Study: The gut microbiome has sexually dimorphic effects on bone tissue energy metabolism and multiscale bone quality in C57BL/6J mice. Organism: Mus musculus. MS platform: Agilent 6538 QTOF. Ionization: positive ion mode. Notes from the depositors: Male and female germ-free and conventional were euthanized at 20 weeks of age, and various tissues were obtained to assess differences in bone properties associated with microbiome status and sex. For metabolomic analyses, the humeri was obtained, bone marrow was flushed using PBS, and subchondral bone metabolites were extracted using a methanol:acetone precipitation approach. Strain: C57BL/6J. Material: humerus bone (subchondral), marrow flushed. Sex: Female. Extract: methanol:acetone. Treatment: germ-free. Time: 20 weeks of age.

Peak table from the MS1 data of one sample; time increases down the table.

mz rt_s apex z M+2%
123.054 707 1.5e3 - -
113.935 709 1.7e3 - -
262.918 709 1.2e3 - -
1243.961 709 8.5e2 - -
144.923 710 1.1e3 - -
137.962 711 3.2e3 - -
133.964 711 1.2e3 - -
124.160 711 1.1e3 - -
115.956 714 3.1e3 - -
226.152 714 1.7e3 - -
245.095 714 1.3e3 - -
201.883 714 1.2e3 - -
116.947 714 1.0e3 - -
124.986 714 1.0e3 - -
132.899 715 1.4e3 - -
295.188 718 1.3e3 - -
175.118 718 1.3e3 - -
243.936 718 1.1e3 - -
226.896 719 1.4e3 - -
113.935 721 1.5e3 - -
217.103 722 3.4e3 - -
177.955 722 2.0e3 - -
272.850 724 1.3e3 - -
120.968 725 2.5e3 - -
215.119 725 2.4e3 - -
105.940 725 2.2e3 - -
214.838 725 1.2e3 - -
121.086 725 9.4e2 - -
130.155 728 1.3e3 - -
102.923 729 2.0e3 - -
100.928 729 1.3e3 - -
266.886 729 1.3e3 - -
195.963 729 1.3e3 - -
110.974 732 1.6e3 - -
243.936 732 1.5e3 - -
136.976 732 9.7e2 - -
124.160 732 8.9e2 - -
126.965 733 2.2e3 - -
110.067 733 2.0e3 - -
297.164 733 1.2e3 - -
132.063 733 1.2e3 - -
132.099 737 1.7e3 - -
301.134 737 1.5e3 - -
120.078 737 1.4e3 - -
178.884 737 1.1e3 - -
125.960 739 1.3e3 - -
193.991 739 1.1e3 - -
141.953 740 2.5e3 - -
148.110 740 2.2e3 - -
146.077 740 8.6e2 - -
114.951 741 1.7e3 - -
201.883 741 1.3e3 - -
113.935 741 1.2e3 - -
108.077 743 2.9e3 - -
141.957 743 2.2e3 - -
194.879 743 1.4e3 - -
123.154 743 1.1e3 - -
120.949 744 1.4e3 - -
143.991 747 3.1e3 - -
111.940 747 1.8e3 - -
121.086 747 1.2e3 - -
124.163 747 7.9e2 - -
162.123 748 1.9e3 - -
213.886 748 1.7e3 - -
212.140 749 1.8e3 - -
157.886 749 1.6e3 - -
272.850 749 1.4e3 - -
301.134 751 1.5e3 - -
139.100 751 1.2e3 - -
158.959 751 1.2e3 - -
130.982 752 1.8e3 - -
288.918 752 1.4e3 - -
193.972 752 1.3e3 - -
193.928 754 2.3e3 - -
118.964 754 1.3e3 - -
102.123 755 2.1e3 - -
110.974 755 1.3e3 - -
161.101 755 1.3e3 - -
245.095 756 1.6e3 - -
141.957 758 2.4e3 - -
262.918 758 1.3e3 - -
174.143 759 4.2e3 - -
192.937 760 1.4e3 - -
104.104 760 1.1e3 - -
175.118 760 1.0e3 - -
140.915 762 1.8e3 - -
134.940 762 1.3e3 - -
120.964 763 2.9e3 - -
114.955 763 2.5e3 - -
110.956 763 9.5e2 - -
124.160 763 8.5e2 - -
285.271 764 1.9e3 - -
158.972 766 1.4e3 - -
217.097 767 3.3e3 - -
256.902 767 1.7e3 - -
148.110 767 1.6e3 - -
166.936 767 1.3e3 - -
1243.956 769 1.3e3 - -
200.852 769 1.2e3 - -
297.164 769 1.2e3 - -
136.976 769 8.6e2 - -
166.133 770 1.5e3 - -
226.896 770 1.1e3 - -
100.928 771 1.9e3 - -
204.884 771 1.8e3 - -
113.939 771 1.1e3 - -
102.923 771 1.1e3 - -
1521.954 771 8.5e2 - -
353.263 773 1.5e3 - -
197.910 773 1.4e3 - -
324.886 773 1.3e3 - -
217.103 774 4.1e3 - -
130.155 774 2.4e3 - -
126.124 774 1.6e3 - -
193.991 774 1.5e3 - -
172.089 774 1.3e3 - -
193.159 774 1.1e3 - -
102.127 775 2.1e3 - -
215.083 775 1.5e3 - -
116.102 775 1.0e3 - -
111.943 777 2.3e3 - -
115.975 777 1.9e3 - -
301.134 777 1.4e3 - -
250.174 777 1.2e3 - -
134.887 778 2.5e3 - -
143.995 779 3.4e3 - -
162.916 779 2.4e3 - -
295.188 779 1.9e3 - -
289.119 779 7.7e2 - -
243.888 781 1.2e3 - -
285.276 782 2.2e3 - -
157.886 782 1.3e3 - -
161.977 783 2.3e3 - -
104.104 783 1.5e3 - -
112.987 783 1.2e3 - -
266.886 783 8.4e2 - -
126.965 785 2.0e3 - -
132.063 785 1.7e3 - -
305.148 786 1.7e3 - -
128.948 786 1.1e3 - -
148.105 788 1.2e3 - -
147.028 788 9.7e2 - -
265.881 788 8.2e2 - -
122.946 789 1.4e3 - -
132.899 789 1.0e3 - -
120.964 790 3.1e3 - -
114.955 790 2.0e3 - -
120.949 790 1.0e3 - -
1521.948 792 1.1e3 - -
120.078 792 8.9e2 - -
285.271 793 1.7e3 - -
318.871 793 9.7e2 - -
297.164 797 9.4e2 - -
110.974 798 1.3e3 - -
102.940 800 1.6e3 - -
144.990 800 1.5e3 - -
115.956 801 2.2e3 - -
194.879 801 1.3e3 - -
155.900 801 1.2e3 - -
102.007 801 9.1e2 - -
289.119 803 1.2e3 - -
297.158 803 9.1e2 - -
217.097 804 3.6e3 - -
108.961 804 2.4e3 - -
141.953 804 2.4e3 - -
114.951 804 2.0e3 - -
166.128 804 1.6e3 - -
1221.974 804 1.6e3 - -
204.884 804 1.3e3 - -
139.100 804 1.0e3 - -
230.884 805 2.4e3 - -
301.134 805 1.2e3 - -
193.159 805 1.2e3 - -
213.886 805 9.6e2 - -
102.923 807 1.3e3 - -
102.944 808 2.5e3 - -
162.123 808 1.1e3 - -
100.953 809 7.8e3 - -
126.997 809 1.2e3 - -
296.882 809 1.1e3 - -
102.123 812 2.0e3 - -
140.919 812 1.9e3 - -
123.007 812 1.0e3 - -
220.932 813 1.5e3 - -
243.936 813 1.3e3 - -
120.078 813 1.2e3 - -
193.991 813 1.2e3 - -
109.987 813 9.8e2 - -
305.154 815 1.6e3 - -
243.888 815 1.4e3 - -
122.911 815 1.2e3 - -
198.909 815 1.1e3 - -
114.088 815 9.6e2 - -
197.915 816 1.2e3 - -
305.239 816 9.9e2 - -
141.957 818 2.3e3 - -
134.093 818 1.5e3 - -
272.850 818 1.4e3 - -
285.276 819 2.0e3 - -
250.174 819 1.1e3 - -
141.953 820 2.4e3 - -
258.247 820 1.1e3 - -
132.063 822 1.5e3 - -
226.948 822 1.3e3 - -
245.095 822 1.2e3 - -
104.104 822 1.1e3 - -
217.097 823 4.1e3 - -
158.972 823 1.9e3 - -
244.910 823 1.7e3 - -
126.089 824 1.2e3 - -
150.123 826 2.1e3 - -
296.882 826 1.2e3 - -
108.957 827 3.4e3 - -
194.879 827 1.3e3 - -
126.997 827 1.2e3 - -
1521.950 828 1.0e3 - -
124.986 828 9.7e2 - -
297.164 830 1.4e3 - -
215.083 830 9.9e2 - -
193.923 831 1.9e3 - -
193.972 831 1.4e3 - -
301.134 831 1.3e3 - -
318.871 833 1.2e3 - -
197.915 833 8.8e2 - -
193.904 834 1.3e3 - -
160.176 834 1.2e3 - -
137.102 837 3.2e3 - -
122.911 838 1.3e3 - -
282.902 838 1.3e3 - -
381.291 838 8.1e2 - -
1559.908 839 1.4e3 - -
256.879 839 1.1e3 - -
126.965 842 1.6e3 - -
220.927 842 1.6e3 - -
114.955 842 1.6e3 - -
141.953 843 2.2e3 - -
115.975 843 1.6e3 - -
166.128 843 1.3e3 - -
118.964 843 1.2e3 - -
155.900 843 1.2e3 - -
148.110 845 1.6e3 - -
136.976 845 1.0e3 - -
100.928 846 2.1e3 - -
108.077 848 3.2e3 - -
305.148 848 1.8e3 - -
123.054 848 1.7e3 - -
212.140 848 1.6e3 - -
294.896 848 1.0e3 - -
110.941 850 2.6e3 - -
162.123 850 1.4e3 - -
323.221 850 9.6e2 - -
102.127 852 1.7e3 - -
100.074 852 1.6e3 - -
285.271 853 2.0e3 - -
295.188 853 1.2e3 - -
200.901 853 1.1e3 - -
132.899 853 9.5e2 - -
217.097 854 4.6e3 - -
124.959 854 3.7e3 - -
237.869 854 1.8e3 - -
193.991 854 1.4e3 - -
100.956 856 4.6e3 - -
137.106 856 3.0e3 - -
100.939 856 1.6e3 - -
113.939 856 1.3e3 - -
324.886 856 1.3e3 - -
301.140 856 1.1e3 - -
141.957 857 2.1e3 - -
226.901 857 1.9e3 - -
204.884 857 1.4e3 - -
305.239 857 1.1e3 - -
305.154 858 2.0e3 - -
114.955 858 1.7e3 - -
138.101 860 7.8e3 - -
120.968 860 3.1e3 - -
158.972 860 1.6e3 - -
102.007 860 8.8e2 - -
134.891 861 2.4e3 - -
240.953 861 1.5e3 - -
256.885 861 1.2e3 - -
140.919 862 2.0e3 - -
162.916 862 1.7e3 - -
294.896 862 1.2e3 - -
122.911 862 1.1e3 - -
160.176 864 1.1e3 - -
128.960 864 1.0e3 - -
220.932 867 1.7e3 - -
193.928 867 1.6e3 - -
120.078 867 1.3e3 - -
1259.943 867 1.2e3 - -
111.940 868 1.8e3 - -
126.997 868 1.5e3 - -
102.940 869 1.8e3 - -
256.902 869 1.5e3 - -
381.291 869 1.5e3 - -
120.949 869 1.3e3 - -
158.976 869 1.3e3 - -
138.994 869 1.0e3 - -
123.007 872 8.8e2 - -
285.276 875 2.2e3 - -
102.923 875 1.4e3 - -
183.971 875 1.3e3 - -
138.101 876 6.6e3 - -
288.918 876 1.4e3 - -
318.871 876 9.5e2 - -
162.123 877 1.6e3 - -
134.940 877 1.3e3 - -
120.968 879 2.5e3 - -
220.927 879 1.7e3 - -
204.884 879 1.1e3 - -
1521.956 879 1.0e3 - -
301.140 880 1.6e3 - -
296.888 880 1.5e3 - -
126.957 880 1.4e3 - -
1559.910 880 1.3e3 - -
218.910 880 1.1e3 - -
141.957 882 1.8e3 - -
166.128 882 1.1e3 - -
297.164 883 1.1e3 - -
193.923 884 1.7e3 - -
217.097 887 3.6e3 - -
114.914 887 2.1e3 - -
296.882 887 2.1e3 - -
226.948 887 2.0e3 - -
126.965 887 1.8e3 - -
124.012 887 1.6e3 - -
134.093 887 1.4e3 - -
132.063 887 1.4e3 - -
148.110 887 1.3e3 - -
212.140 887 1.2e3 - -
137.102 888 3.0e3 - -
111.940 890 1.3e3 - -
381.291 891 9.4e2 - -
137.106 892 2.2e3 - -
246.906 892 1.4e3 - -
132.099 892 1.4e3 - -
272.850 892 1.2e3 - -
288.918 892 1.1e3 - -
305.148 894 1.6e3 - -
193.928 894 1.4e3 - -
140.919 895 1.9e3 - -
239.234 895 1.3e3 - -
215.083 895 1.2e3 - -
276.886 897 1.3e3 - -
100.074 897 1.1e3 - -
114.955 898 1.5e3 - -
282.897 898 1.1e3 - -
138.097 899 6.9e3 - -
243.936 899 1.2e3 - -
215.124 899 1.1e3 - -
141.953 901 2.3e3 - -
194.879 901 1.1e3 - -
215.119 902 1.7e3 - -
243.888 902 1.2e3 - -
283.874 902 1.2e3 - -
158.972 903 1.7e3 - -
110.941 903 1.6e3 - -
193.923 903 1.5e3 - -
294.896 903 1.4e3 - -
162.123 903 1.1e3 - -
120.968 905 2.5e3 - -
301.134 905 1.5e3 - -
285.276 906 2.2e3 - -
218.915 906 1.3e3 - -
236.851 907 1.7e3 - -
102.127 907 1.7e3 - -
193.991 907 1.6e3 - -
102.951 909 1.6e3 - -
158.959 909 1.1e3 - -
102.940 910 2.1e3 - -
193.972 910 1.5e3 - -
115.975 910 1.3e3 - -
132.099 910 1.3e3 - -
1521.950 910 8.8e2 - -
166.128 912 1.2e3 - -
150.123 913 2.1e3 - -
138.101 914 7.5e3 - -
120.964 914 2.6e3 - -
137.106 914 2.4e3 - -
102.123 914 1.7e3 - -
285.271 916 2.1e3 - -
141.957 917 1.9e3 - -
114.914 918 2.2e3 - -
158.972 918 1.7e3 - -
148.110 918 1.4e3 - -
111.940 921 1.4e3 - -
124.152 921 1.4e3 - -
243.888 921 1.3e3 - -
236.851 922 1.4e3 - -
305.148 924 1.6e3 - -
294.896 924 1.6e3 - -
120.949 924 1.4e3 - -
139.002 924 1.2e3 - -
243.936 924 1.1e3 - -
301.134 925 1.7e3 - -
102.923 925 1.1e3 - -
291.187 925 9.3e2 - -
218.915 927 1.5e3 - -
126.062 927 1.1e3 - -
146.897 927 1.0e3 - -
